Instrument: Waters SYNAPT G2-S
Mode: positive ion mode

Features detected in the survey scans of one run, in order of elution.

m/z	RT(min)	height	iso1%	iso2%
81.038	13.31	4.7e2	-	-
703.577	13.31	3.6e2	-	-
460.203	13.31	3.5e2	-	-
664.543	13.31	3.3e2	-	-
733.588	13.31	2.9e2	-	-
584.492	13.31	2.7e2	-	-
351.253	13.31	2.6e2	-	-
105.038	13.31	2.2e2	-	-
607.491	13.34	4.0e2	-	-
670.588	13.34	3.9e2	-	-
178.127	13.34	3.9e2	-	-
721.528	13.34	3.7e2	-	-
208.115	13.34	3.4e2	-	-
414.277	13.34	2.9e2	-	-
99.084	13.34	2.6e2	-	-
156.106	13.34	2.5e2	-	-
165.069	13.38	4.9e2	-	-
665.033	13.38	4.7e2	103	-
399.256	13.38	4.4e2	-	-
154.128	13.38	4.4e2	-	-
139.116	13.38	4.3e2	-	-
241.116	13.38	3.2e2	-	-
721.557	13.38	3.0e2	-	-
585.369	13.38	3.0e2	-	-
479.284	13.41	5.1e2	-	-
110.076	13.41	4.9e2	-	-
735.548	13.41	4.2e2	-	-
610.201	13.41	4.0e2	-	-
341.198	13.41	3.9e2	-	-
281.049	13.41	3.4e2	-	-
176.113	13.41	3.3e2	-	-
607.381	13.41	3.2e2	-	-
242.068	13.41	2.9e2	-	-
281.101	13.47	4.9e2	-	-
123.073	13.47	3.8e2	-	-
663.514	13.47	3.3e2	-	-
108.074	13.47	3.3e2	-	-
607.404	13.47	2.5e2	-	-
126.059	13.50	4.0e2	-	-
205.116	13.50	3.7e2	-	-
457.301	13.50	3.7e2	-	-
183.119	13.50	3.3e2	-	-
569.397	13.50	2.7e2	-	-
722.574	13.50	2.5e2	-	-
142.091	13.53	4.3e2	-	-
553.385	13.53	3.7e2	-	-
535.352	13.57	4.8e2	-	-
814.665	13.57	3.6e2	-	-
332.331	13.57	3.2e2	-	-
117.062	13.57	2.3e2	-	-
535.262	13.60	4.2e2	-	-
700.585	13.60	3.6e2	-	-
104.064	13.60	3.2e2	-	-
485.311	13.60	2.9e2	-	-
552.519	13.60	2.4e2	-	-
154.092	13.66	5.1e2	-	-
243.132	13.66	4.8e2	-	-
158.091	13.66	4.7e2	-	-
123.048	13.66	4.4e2	-	-
105.027	13.66	4.0e2	-	-
208.151	13.66	3.9e2	-	-
121.057	13.66	3.8e2	-	-
421.357	13.66	3.8e2	-	-
591.236	13.66	3.8e2	-	-
233.074	13.66	3.5e2	-	-
731.542	13.66	3.4e2	-	-
397.274	13.66	3.4e2	-	-
670.579	13.69	5.2e2	-	-
459.286	13.69	4.9e2	-	-
275.163	13.69	4.6e2	-	-
819.393	13.69	3.9e2	-	-
137.087	13.69	3.3e2	-	-
702.529	13.69	3.3e2	-	-
747.594	13.69	3.1e2	-	-
948.771	13.72	5.0e2	-	-
599.463	13.72	3.7e2	-	-
577.218	13.72	3.2e2	-	-
861.608	13.72	3.1e2	-	-
722.531	13.72	2.9e2	-	-
256.130	13.76	4.9e2	-	-
225.107	13.76	4.8e2	-	-
735.558	13.76	3.2e2	-	-
94.058	13.76	2.7e2	-	-
703.569	13.79	5.2e2	53	-
295.201	13.79	5.1e2	-	-
706.534	13.79	4.9e2	-	-
205.141	13.79	3.7e2	-	-
661.483	13.79	3.5e2	-	-
196.151	13.82	5.2e2	-	-
197.124	13.82	4.9e2	-	-
326.216	13.82	4.2e2	-	-
191.087	13.82	3.9e2	-	-
159.060	13.82	3.8e2	-	-
350.255	13.82	3.0e2	-	-
787.624	13.82	2.6e2	-	-
138.060	13.88	4.9e2	-	-
220.151	13.88	4.6e2	-	-
146.065	13.88	4.5e2	-	-
479.284	13.88	4.0e2	-	-
721.543	13.88	4.0e2	-	-
